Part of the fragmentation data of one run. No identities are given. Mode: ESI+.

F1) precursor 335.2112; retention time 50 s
205.040, 0.248
205.069, 0.434
218.867, 0.558
224.992, 0.256
225.077, 0.248
254.888, 0.248
289.019, 0.527
293.906, 0.256
316.195, 0.279
333.206, 1.000

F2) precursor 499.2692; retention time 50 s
205.066, 0.068
226.944, 0.060
226.955, 0.122
283.173, 0.051
313.272, 0.042
314.287, 0.042
497.231, 0.042
497.265, 1.000
497.304, 0.057
497.323, 0.066

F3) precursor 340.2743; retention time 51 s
195.083, 0.196
205.065, 0.529
223.073, 0.246
223.112, 0.603
233.049, 0.196
238.099, 0.820
251.070, 1.000
251.108, 0.605
279.099, 0.555
305.136, 0.220

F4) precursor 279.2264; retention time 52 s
195.116, 0.142
195.139, 0.188
201.048, 0.834
202.047, 0.180
203.001, 0.406
219.058, 0.308
243.213, 0.158
261.225, 0.357
277.221, 0.142
279.230, 1.000

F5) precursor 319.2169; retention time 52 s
212.107, 0.272
212.114, 0.311
213.111, 0.222
282.281, 0.617
300.291, 0.581
301.216, 0.329
317.187, 0.204
317.209, 0.844
317.237, 0.204
319.219, 1.000

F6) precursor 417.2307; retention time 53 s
227.165, 0.494
245.228, 0.551
263.238, 0.831
277.224, 0.719
295.032, 0.539
339.191, 0.517
341.210, 0.685
398.241, 0.708
415.269, 1.000
415.280, 0.652

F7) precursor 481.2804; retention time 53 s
283.180, 0.640
306.278, 0.154
337.271, 0.514
338.279, 0.620
461.204, 0.271
479.218, 1.000
479.253, 0.196
479.283, 0.241
479.317, 0.236
479.376, 0.191

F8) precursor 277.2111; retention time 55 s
198.025, 0.188
201.046, 0.660
207.139, 0.204
209.191, 0.188
219.023, 0.293
219.060, 1.000
219.110, 0.272
231.181, 0.194
231.217, 0.398
236.030, 0.225

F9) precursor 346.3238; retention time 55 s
292.223, 0.106
292.302, 0.193
300.270, 0.091
310.288, 0.121
310.307, 0.721
310.333, 0.161
311.309, 0.146
312.320, 0.146
328.319, 1.000
328.343, 0.173

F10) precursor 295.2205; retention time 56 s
200.146, 0.104
220.098, 0.098
231.210, 0.535
242.202, 0.187
251.233, 0.108
259.204, 0.323
259.222, 0.101
277.216, 1.000
277.240, 0.358
278.207, 0.149

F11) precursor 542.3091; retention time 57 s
337.273, 0.138
483.248, 1.000
483.310, 0.112
484.255, 0.266

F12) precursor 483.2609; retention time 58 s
232.912, 0.068
283.175, 0.481
283.192, 0.087
413.400, 0.095
465.303, 0.077
466.394, 0.072
481.282, 1.000
481.301, 0.512
481.327, 0.077
481.590, 0.075

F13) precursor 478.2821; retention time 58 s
337.273, 1.000
337.304, 0.140
337.317, 0.097
338.278, 0.349
339.284, 0.091
341.209, 0.100
417.240, 0.117
433.234, 0.460
460.280, 0.190
476.273, 0.336

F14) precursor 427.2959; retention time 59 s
211.109, 0.267
265.160, 0.407
285.185, 0.322
391.300, 0.368
407.293, 1.000
408.288, 0.240
409.307, 0.754
409.322, 0.258
425.309, 0.884
427.291, 0.313

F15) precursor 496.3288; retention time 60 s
226.951, 0.266
236.149, 0.654
258.111, 0.246
283.176, 0.727
437.205, 0.498
478.330, 1.000
479.314, 0.249
479.331, 0.543
479.336, 0.530
480.372, 0.253

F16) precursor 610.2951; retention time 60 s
200.958, 0.092
226.948, 0.149
269.194, 0.087
375.309, 0.106
377.321, 1.000
378.325, 0.238
395.330, 0.495
483.247, 0.137
542.318, 0.611
543.329, 0.171

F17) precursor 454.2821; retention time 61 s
239.151, 1.000
245.225, 0.369
261.147, 0.296
282.277, 0.274
312.941, 0.397
313.273, 0.983
317.209, 0.430
385.173, 0.274
451.287, 0.285
452.323, 0.603

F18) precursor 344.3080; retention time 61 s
205.064, 0.291
223.015, 0.291
240.231, 0.612
243.920, 0.359
282.289, 0.427
300.292, 1.000
326.301, 0.534
327.196, 0.350
342.149, 0.340
344.311, 0.515

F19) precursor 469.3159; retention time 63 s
249.228, 0.042
283.175, 0.142
451.316, 0.051
467.314, 1.000

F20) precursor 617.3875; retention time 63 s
205.067, 1.000
205.091, 0.111
226.949, 0.105
288.925, 0.134
387.882, 0.097
397.343, 0.105
415.244, 0.105
483.305, 0.136
487.870, 0.096
615.386, 0.246

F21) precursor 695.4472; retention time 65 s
206.072, 0.117
213.166, 0.121
261.215, 0.121
263.231, 0.125
337.275, 0.100
447.886, 0.102
541.446, 0.121
597.489, 1.000
598.486, 0.233
599.500, 0.188

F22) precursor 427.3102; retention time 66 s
267.176, 0.511
285.186, 0.430
286.177, 0.502
286.190, 0.230
301.181, 0.222
331.923, 0.319
368.255, 0.280
381.316, 0.258
409.310, 1.000
425.304, 0.258

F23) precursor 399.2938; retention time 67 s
202.122, 0.078
254.153, 0.059
262.921, 0.075
326.245, 0.283
326.262, 0.077
354.282, 0.169
382.275, 1.000
382.296, 0.160
383.279, 0.318
399.300, 0.084

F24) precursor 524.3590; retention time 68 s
327.198, 0.120
465.296, 0.180
466.305, 0.100
467.313, 1.000
468.316, 0.191
469.322, 0.075
506.362, 0.105
508.342, 0.086
522.351, 0.114
522.593, 0.145

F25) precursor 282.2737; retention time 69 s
206.195, 0.225
213.043, 0.182
220.076, 0.171
242.964, 0.369
247.246, 0.225
263.223, 0.182
265.254, 1.000
279.096, 0.198
280.098, 0.765
282.274, 0.444

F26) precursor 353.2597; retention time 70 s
195.057, 0.607
201.072, 0.492
289.037, 0.557
315.229, 0.525
322.225, 0.508
323.204, 0.508
335.253, 0.557
337.167, 1.000
338.056, 0.557
351.188, 0.820

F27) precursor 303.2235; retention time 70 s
203.035, 1.000
209.175, 0.767
211.967, 0.267
214.141, 0.733
222.971, 0.267
234.296, 0.467
285.203, 0.800
294.166, 0.700
294.208, 0.533
301.318, 0.467

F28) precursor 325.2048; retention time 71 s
198.955, 0.047
199.104, 0.046
233.184, 0.040
305.242, 0.148
305.254, 0.148
315.827, 0.058
323.180, 0.047
323.260, 1.000

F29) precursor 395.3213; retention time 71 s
211.148, 0.227
251.180, 0.274
253.195, 0.208
269.189, 0.185
311.234, 0.175
325.212, 1.000
326.213, 0.278
335.167, 0.190
375.310, 0.225
377.319, 0.363

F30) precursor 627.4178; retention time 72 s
223.064, 0.060
325.212, 1.000
326.214, 0.232

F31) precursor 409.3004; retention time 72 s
195.121, 0.456
236.164, 0.248
250.179, 1.000
325.210, 0.253
363.304, 0.275
375.307, 0.595
377.325, 0.752
381.312, 0.591
391.301, 0.361
393.317, 0.764

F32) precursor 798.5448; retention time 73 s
780.553, 1.000
780.637, 0.043
781.560, 0.517
782.566, 0.136

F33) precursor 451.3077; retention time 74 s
239.152, 0.357
246.943, 0.213
325.211, 0.182
325.227, 0.184
381.799, 0.128
423.956, 0.168
433.315, 0.173
449.284, 0.822
449.304, 1.000
449.345, 0.105

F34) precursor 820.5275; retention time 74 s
226.952, 0.061
597.490, 0.052
637.482, 1.000
637.546, 0.062
637.564, 0.046
638.482, 0.315
639.487, 0.056
761.473, 0.157
762.482, 0.109
820.517, 0.224

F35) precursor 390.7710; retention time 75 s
195.120, 0.335
197.134, 0.400
209.136, 0.510
227.142, 0.653
241.157, 0.351
249.163, 0.514
267.175, 0.455
299.676, 0.413
325.214, 0.521
375.307, 1.000

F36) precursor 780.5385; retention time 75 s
226.954, 0.580
301.215, 1.000
437.178, 0.809
437.196, 0.537
467.287, 0.484
467.302, 0.490
469.336, 0.522
597.473, 0.463
778.491, 0.601
778.510, 0.468

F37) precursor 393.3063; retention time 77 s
195.117, 0.419
209.132, 0.771
223.151, 0.250
227.143, 0.323
239.144, 0.280
241.158, 0.407
251.178, 0.400
267.174, 0.540
305.229, 0.265
375.306, 1.000

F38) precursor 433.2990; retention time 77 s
211.032, 0.329
226.945, 0.412
226.956, 1.000
301.207, 0.430
364.968, 0.323
393.243, 0.298
397.303, 0.640
413.334, 0.310
431.292, 0.494
431.327, 0.367

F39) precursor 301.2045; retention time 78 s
198.877, 0.175
199.013, 0.194
229.130, 0.200
231.069, 0.175
242.974, 0.212
250.939, 0.175
281.182, 0.225
284.273, 0.181
284.292, 1.000
285.027, 0.188

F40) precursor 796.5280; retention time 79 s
226.954, 0.265
502.326, 0.066
614.489, 0.071
780.556, 1.000
780.611, 0.085
781.547, 0.271
781.577, 0.223
782.572, 0.076
794.560, 0.074
794.584, 0.086

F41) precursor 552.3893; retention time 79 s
194.934, 0.217
220.935, 0.249
226.951, 0.678
294.934, 0.213
327.242, 0.235
369.357, 0.235
399.782, 0.389
418.881, 0.235
510.838, 0.258
550.631, 1.000

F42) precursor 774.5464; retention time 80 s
226.952, 0.213
371.104, 0.068
756.558, 1.000
756.607, 0.115
756.640, 0.044
757.562, 0.412
758.549, 0.056
758.568, 0.048
759.575, 0.041
772.546, 0.069

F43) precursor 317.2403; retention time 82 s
205.086, 0.388
213.112, 0.347
227.116, 0.306
227.915, 0.316
229.112, 0.337
235.965, 0.337
254.890, 0.327
254.981, 0.306
284.072, 0.316
315.235, 1.000

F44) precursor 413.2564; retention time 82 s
228.152, 0.288
249.170, 0.359
269.190, 0.490
301.138, 0.691
302.142, 0.340
313.215, 0.316
327.233, 0.474
394.320, 0.288
395.329, 0.490
411.322, 1.000

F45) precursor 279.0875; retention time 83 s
200.002, 0.163
201.047, 1.000
202.057, 0.117
207.110, 0.113
210.090, 0.113
214.935, 0.113
218.077, 0.117
219.046, 0.435
219.059, 0.421
238.051, 0.117

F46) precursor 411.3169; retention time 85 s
195.119, 0.138
215.140, 0.277
267.180, 0.175
324.239, 0.152
392.300, 0.140
393.275, 0.138
393.314, 1.000
394.321, 0.224
395.334, 0.250
409.315, 0.229

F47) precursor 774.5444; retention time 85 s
216.926, 0.238
226.950, 1.000
242.927, 0.222
304.903, 0.262
371.102, 0.211
445.122, 0.184
756.560, 0.436
758.543, 0.222
772.558, 0.596
772.589, 0.193

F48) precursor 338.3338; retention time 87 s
205.066, 1.000
225.911, 0.500
227.959, 0.500
231.085, 0.589
253.904, 0.482
262.920, 0.679
269.880, 0.518
279.043, 0.625
295.926, 0.822
314.925, 0.554

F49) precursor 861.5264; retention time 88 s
226.949, 0.553
226.962, 0.136
242.927, 0.139
264.017, 0.134
433.313, 0.151
449.303, 0.404
451.324, 0.380
599.502, 1.000
600.508, 0.323
639.496, 0.208

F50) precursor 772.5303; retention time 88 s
220.932, 0.136
226.950, 0.751
288.922, 0.105
337.273, 0.406
340.262, 1.000
341.271, 0.115
358.274, 0.253
495.242, 0.123
594.547, 0.412
595.553, 0.126

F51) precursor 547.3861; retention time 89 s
211.021, 0.057
288.977, 0.046
305.141, 1.000
306.140, 0.145
306.207, 0.042
312.936, 0.040
323.153, 0.107
489.807, 0.045

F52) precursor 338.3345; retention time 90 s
198.189, 0.204
205.197, 0.198
212.202, 0.166
254.249, 0.162
265.249, 0.190
268.269, 0.158
303.306, 1.000
304.310, 0.296
321.313, 0.714
322.319, 0.156

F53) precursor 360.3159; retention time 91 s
205.104, 0.698
209.036, 0.651
209.148, 0.744
224.958, 0.698
239.989, 0.860
284.168, 0.814
292.941, 0.674
301.127, 0.744
328.041, 0.721
331.923, 1.000

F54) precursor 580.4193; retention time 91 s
200.950, 0.263
220.934, 0.385
226.953, 0.709
237.085, 0.244
270.957, 0.286
378.932, 0.300
380.356, 0.343
397.364, 0.305
445.868, 0.272
562.423, 1.000

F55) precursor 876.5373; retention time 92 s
226.952, 0.140
245.229, 0.043
263.231, 0.043
337.280, 0.068
465.222, 0.049
599.503, 1.000
599.561, 0.069
600.509, 0.447
601.510, 0.086

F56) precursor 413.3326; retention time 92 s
287.197, 0.066
299.211, 0.043
315.226, 0.040
395.336, 0.051
396.337, 0.042
411.326, 1.000
411.381, 0.066

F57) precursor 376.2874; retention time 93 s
199.156, 0.680
228.174, 0.720
237.165, 1.000
238.909, 0.840
245.076, 0.700
262.163, 0.660
280.889, 0.720
290.927, 0.740
306.930, 0.720
361.293, 0.640

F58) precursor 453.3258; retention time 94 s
197.186, 0.168
239.149, 1.000
241.156, 0.248
260.917, 0.224
354.967, 0.215
385.178, 0.351
435.323, 0.360
436.341, 0.187
450.267, 0.173
451.312, 0.916

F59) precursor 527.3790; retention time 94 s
198.961, 0.330
221.140, 0.149
226.949, 0.532
281.899, 0.177
288.923, 0.181
327.202, 1.000
327.244, 0.153
381.915, 0.222
469.325, 0.157
482.859, 0.173

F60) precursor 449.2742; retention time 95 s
226.957, 0.566
239.148, 0.571
271.208, 0.406
289.217, 1.000
290.217, 0.479
377.315, 0.804
395.331, 0.945
395.344, 0.384
413.334, 0.457
413.346, 0.411

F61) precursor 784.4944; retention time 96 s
226.952, 0.065
263.238, 0.078
337.275, 0.072
350.270, 0.088
599.505, 1.000
599.553, 0.060
600.508, 0.401
601.513, 0.068

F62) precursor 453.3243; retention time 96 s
239.149, 1.000
239.176, 0.118
260.930, 0.145
318.873, 0.118
385.162, 0.132
385.184, 0.161
395.408, 0.108
434.296, 0.115
451.287, 0.115
451.322, 0.645

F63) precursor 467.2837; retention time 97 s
199.123, 0.253
215.128, 0.296
239.140, 0.444
262.926, 0.465
283.172, 1.000
316.907, 0.282
375.923, 0.260
401.300, 0.591
451.330, 0.317
452.364, 0.268

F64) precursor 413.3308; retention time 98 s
271.207, 0.331
285.149, 0.312
301.143, 0.695
304.233, 0.377
359.256, 1.000
397.333, 0.370
397.355, 0.377
411.305, 0.305
411.344, 0.351
413.334, 0.344

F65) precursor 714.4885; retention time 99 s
245.227, 0.040
263.238, 0.110
337.274, 0.101
417.241, 0.055
599.505, 1.000
599.568, 0.043
600.508, 0.443
601.510, 0.086
697.479, 0.070
698.484, 0.050

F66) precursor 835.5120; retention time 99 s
226.949, 0.237
575.503, 1.000
576.495, 0.251
576.512, 0.312
741.424, 0.175
741.448, 0.362
763.429, 0.216
764.431, 0.187
764.437, 0.262
818.377, 0.195

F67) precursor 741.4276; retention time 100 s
225.126, 0.071
243.142, 0.045
461.205, 1.000
462.209, 0.224

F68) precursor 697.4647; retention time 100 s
263.238, 0.097
461.211, 0.189
506.905, 0.089
599.501, 1.000
599.542, 0.097
600.484, 0.129
600.519, 0.261
601.510, 0.151
604.849, 0.099
694.541, 0.100

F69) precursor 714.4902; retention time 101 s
245.228, 0.050
263.238, 0.112
337.275, 0.111
417.241, 0.057
599.505, 1.000
599.568, 0.040
600.509, 0.478
601.511, 0.103
697.484, 0.073

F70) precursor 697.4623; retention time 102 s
226.954, 0.513
246.237, 0.207
288.914, 0.326
309.316, 0.187
332.933, 0.181
375.261, 0.228
520.767, 0.238
534.865, 0.187
599.505, 1.000
600.504, 0.570

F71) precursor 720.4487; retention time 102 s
263.239, 0.470
457.225, 0.269
599.501, 1.000
600.506, 0.653
602.502, 0.293
602.525, 0.252
621.480, 0.828
621.496, 0.593
622.483, 0.636
717.528, 0.229

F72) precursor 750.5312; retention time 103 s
320.257, 0.341
496.321, 1.000
497.327, 0.273
588.501, 0.499

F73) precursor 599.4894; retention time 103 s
198.956, 0.923
299.239, 0.422
338.939, 0.567
374.882, 0.467
415.260, 1.000
461.209, 0.489
466.881, 0.489
495.259, 0.500
529.885, 0.489
596.329, 0.578

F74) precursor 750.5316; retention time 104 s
320.260, 0.675
496.319, 1.000
497.330, 0.789
570.485, 0.593
571.491, 0.459
588.495, 0.774

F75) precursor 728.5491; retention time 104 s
259.243, 0.109
272.257, 0.127
276.270, 1.000
277.273, 0.201
294.280, 0.127
530.493, 0.146
548.505, 0.480
549.509, 0.172
710.558, 0.659
711.557, 0.356

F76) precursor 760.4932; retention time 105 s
239.236, 0.066
263.240, 0.041
313.272, 0.052
337.276, 0.057
575.504, 1.000
576.508, 0.427
577.512, 0.088

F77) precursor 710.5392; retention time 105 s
226.955, 0.128
263.235, 0.091
276.273, 0.358
277.272, 0.076
337.270, 0.103
530.488, 0.074
530.501, 0.094
599.508, 1.000
599.548, 0.093
600.485, 0.095

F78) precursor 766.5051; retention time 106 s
226.956, 1.000
313.278, 0.224
362.926, 0.238
575.498, 0.224
576.486, 0.262
576.514, 0.570
577.518, 0.612
578.505, 0.659
579.525, 0.350
763.519, 0.374

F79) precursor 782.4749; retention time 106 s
207.999, 1.000
263.238, 0.052
575.502, 0.241
576.511, 0.142
597.483, 0.065
598.489, 0.058

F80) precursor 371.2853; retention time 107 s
201.165, 0.787
223.148, 0.258
232.908, 0.329
245.159, 0.329
259.167, 0.839
269.273, 0.303
273.186, 0.555
277.702, 0.239
287.200, 0.329
353.283, 1.000

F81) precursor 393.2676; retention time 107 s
195.119, 0.859
198.957, 0.163
215.140, 0.119
249.164, 0.273
249.177, 0.171
251.177, 0.263
267.173, 0.211
375.308, 1.000
376.298, 0.195
376.311, 0.349

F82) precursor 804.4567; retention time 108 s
226.957, 0.139
393.296, 0.131
435.321, 0.112
461.203, 0.388
717.448, 1.000
718.444, 0.431
718.450, 0.368
719.444, 0.099
801.566, 0.184
802.538, 0.180

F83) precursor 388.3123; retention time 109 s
199.149, 0.367
201.166, 1.000
201.181, 0.393
211.147, 0.460
213.159, 0.360
213.190, 0.327
273.184, 0.460
287.203, 0.373
371.233, 0.347
371.295, 0.787

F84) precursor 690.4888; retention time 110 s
263.236, 0.062
313.274, 0.067
393.240, 0.055
575.504, 1.000
576.509, 0.440
577.513, 0.106

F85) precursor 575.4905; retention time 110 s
239.239, 0.760
263.235, 0.582
304.966, 1.000
340.760, 0.506
347.719, 0.544
372.822, 0.810
461.201, 0.658
471.779, 0.582
489.818, 0.633
529.899, 0.760

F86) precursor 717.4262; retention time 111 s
226.952, 0.088
437.206, 0.518
437.245, 0.050
438.208, 0.123
461.205, 1.000
461.241, 0.113
462.210, 0.221
599.502, 0.119
600.511, 0.115
601.514, 0.087

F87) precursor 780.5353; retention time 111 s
208.002, 0.290
226.951, 0.207
437.206, 0.169
461.202, 0.186
523.172, 0.209
733.397, 0.183
733.417, 0.174
734.408, 0.164
739.430, 1.000
740.437, 0.246

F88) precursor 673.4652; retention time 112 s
226.954, 0.406
227.956, 0.226
288.919, 0.342
461.203, 0.209
461.221, 0.175
491.880, 0.184
575.498, 1.000
575.514, 0.837
576.515, 0.444
577.524, 0.175

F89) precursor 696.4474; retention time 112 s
226.953, 0.329
433.233, 0.135
575.503, 0.475
576.513, 0.359
577.503, 0.093
578.518, 0.238
579.514, 0.099
597.489, 1.000
598.490, 0.252
598.532, 0.142

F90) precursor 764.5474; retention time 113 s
226.952, 1.000
281.911, 0.312
288.922, 0.341
294.947, 0.306
437.198, 0.347
461.205, 0.306
496.325, 0.711
576.525, 0.312
584.506, 0.318
762.510, 0.364

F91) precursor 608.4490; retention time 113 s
200.088, 0.307
200.955, 0.350
220.933, 0.394
226.951, 1.000
228.954, 0.387
270.976, 0.285
309.273, 0.329
437.204, 0.533
569.386, 0.336
590.464, 0.526

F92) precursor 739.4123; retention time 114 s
226.948, 0.198
259.240, 0.115
276.269, 0.926
276.291, 0.123
461.205, 0.110
544.503, 0.087
562.517, 0.572
563.516, 0.134
724.576, 1.000
725.582, 0.095

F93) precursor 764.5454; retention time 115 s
198.963, 0.356
220.934, 0.292
226.946, 1.000
226.956, 0.896
288.925, 0.450
304.894, 0.262
334.271, 0.287
496.326, 0.579
576.497, 0.243
746.561, 0.332

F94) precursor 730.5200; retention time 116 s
226.952, 1.000
242.931, 0.145
276.269, 0.160
288.917, 0.148
404.903, 0.174
422.853, 0.145
429.917, 0.145
449.301, 0.279
450.308, 0.198
477.897, 0.142

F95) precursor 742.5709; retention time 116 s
226.951, 0.278
259.242, 0.209
276.269, 1.000
277.267, 0.270
294.284, 0.183
461.202, 0.172
562.525, 0.391
563.524, 0.198
724.576, 0.563
725.569, 0.145

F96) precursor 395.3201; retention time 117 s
195.125, 0.838
199.150, 0.357
211.146, 0.423
251.179, 0.698
253.194, 0.832
269.191, 0.777
293.226, 0.363
311.237, 0.511
377.325, 1.000
378.322, 0.382

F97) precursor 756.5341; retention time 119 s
198.955, 0.249
218.918, 0.182
226.952, 1.000
288.930, 0.242
311.255, 0.162
430.832, 0.168
430.848, 0.253
575.502, 0.226
687.840, 0.165
753.568, 0.313

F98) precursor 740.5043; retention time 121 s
226.951, 0.119
263.239, 0.090
306.277, 0.120
337.273, 0.069
599.504, 1.000
599.550, 0.102
600.508, 0.479
601.497, 0.065
601.517, 0.076
627.533, 0.071

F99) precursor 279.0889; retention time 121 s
201.038, 0.155
201.051, 1.000
203.000, 0.249
219.055, 0.549
219.076, 0.166
220.924, 0.176
220.938, 0.316
236.035, 0.301
241.964, 0.161
253.000, 0.161

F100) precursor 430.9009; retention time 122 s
196.111, 0.091
226.183, 0.105
226.950, 0.946
294.872, 0.108
301.162, 0.105
332.924, 0.170
415.261, 0.094
416.394, 0.119
429.332, 1.000
429.375, 0.317

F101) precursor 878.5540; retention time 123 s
544.243, 0.124
575.503, 1.000
576.510, 0.381
577.511, 0.182
577.516, 0.129
621.492, 0.121
622.488, 0.145
784.496, 0.238
785.489, 0.265
878.565, 0.337

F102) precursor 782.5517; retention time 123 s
502.330, 0.625
520.338, 1.000
521.347, 0.401
599.497, 0.333
599.515, 0.384
600.509, 0.322
779.585, 0.386
779.590, 0.421

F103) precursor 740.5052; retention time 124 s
263.238, 0.117
306.280, 0.110
337.275, 0.071
599.505, 1.000
600.508, 0.448
601.511, 0.082

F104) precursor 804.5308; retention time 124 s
263.238, 0.121
465.239, 0.217
502.334, 0.066
599.506, 0.659
600.508, 0.322
621.486, 1.000
622.492, 0.540
623.493, 0.104
745.474, 0.266
746.480, 0.170

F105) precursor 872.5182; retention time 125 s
599.506, 0.345
600.516, 0.113
621.487, 0.948
622.490, 0.440
745.481, 0.781
746.476, 0.276
747.480, 0.086
804.555, 1.000
805.556, 0.518
806.568, 0.146

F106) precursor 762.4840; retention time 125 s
263.236, 0.169
439.220, 0.187
599.504, 1.000
600.506, 0.508
600.542, 0.093
621.484, 0.961
621.542, 0.088
622.489, 0.338
719.463, 0.118
720.462, 0.109

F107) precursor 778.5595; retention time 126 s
337.276, 0.170
496.330, 0.201
502.329, 0.812
520.340, 1.000
599.505, 0.506

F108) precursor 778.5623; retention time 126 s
263.234, 0.180
337.277, 0.222
496.330, 0.168
502.328, 0.672
520.342, 1.000
599.505, 0.363

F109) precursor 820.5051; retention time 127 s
465.241, 0.301
599.503, 0.879
600.503, 0.457
621.498, 0.563
761.456, 1.000
762.454, 0.715
763.465, 0.328
784.493, 0.406
804.552, 0.785
805.551, 0.305

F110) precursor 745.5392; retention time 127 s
226.947, 0.365
487.848, 0.343
568.884, 0.401
600.508, 0.409
601.508, 1.000
601.527, 0.715
742.524, 0.883
742.552, 0.343
742.669, 0.343
743.535, 0.832

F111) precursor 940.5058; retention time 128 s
599.491, 0.094
599.508, 0.134
621.490, 0.608
622.487, 0.246
745.484, 0.571
746.483, 0.261
778.584, 0.147
804.551, 1.000
805.553, 0.667
806.575, 0.089

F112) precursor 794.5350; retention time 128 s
599.517, 0.348
621.465, 0.364
621.490, 0.844
621.511, 0.392
621.527, 0.310
622.485, 0.319
778.575, 0.414
778.607, 0.337
782.578, 1.000
783.566, 0.625

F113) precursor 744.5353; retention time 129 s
226.954, 0.627
264.270, 0.714
467.309, 0.429
564.528, 0.429
600.504, 1.000
600.513, 0.889
601.501, 0.714
601.515, 0.809
680.780, 0.500
741.522, 0.738

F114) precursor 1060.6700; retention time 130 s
226.954, 0.115
638.609, 1.000
638.668, 0.067
639.611, 0.464
639.654, 0.070
804.555, 0.198
804.560, 0.178
898.621, 0.120
898.653, 0.155
899.635, 0.123

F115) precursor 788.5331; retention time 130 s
216.924, 0.062
226.949, 0.118
424.900, 0.049
603.537, 0.649
604.543, 0.277
784.580, 0.337
784.641, 0.067
785.576, 1.000
786.537, 0.066
786.578, 0.296

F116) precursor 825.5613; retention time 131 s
226.953, 1.000
281.900, 0.437
288.925, 0.464
581.849, 0.271
621.482, 0.292
709.597, 0.250
804.558, 0.620
805.570, 0.391
822.532, 0.370
822.561, 0.339

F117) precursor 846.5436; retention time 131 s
226.949, 1.000
247.088, 0.332
778.543, 0.218
778.581, 0.891
779.577, 0.730
804.558, 0.431
805.544, 0.280
805.557, 0.275
805.564, 0.208
846.531, 0.407

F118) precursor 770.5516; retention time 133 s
220.938, 0.248
226.958, 0.528
362.924, 0.248
521.351, 0.159
599.508, 0.525
600.506, 0.171
600.524, 0.257
767.586, 1.000
768.575, 0.584
768.616, 0.260
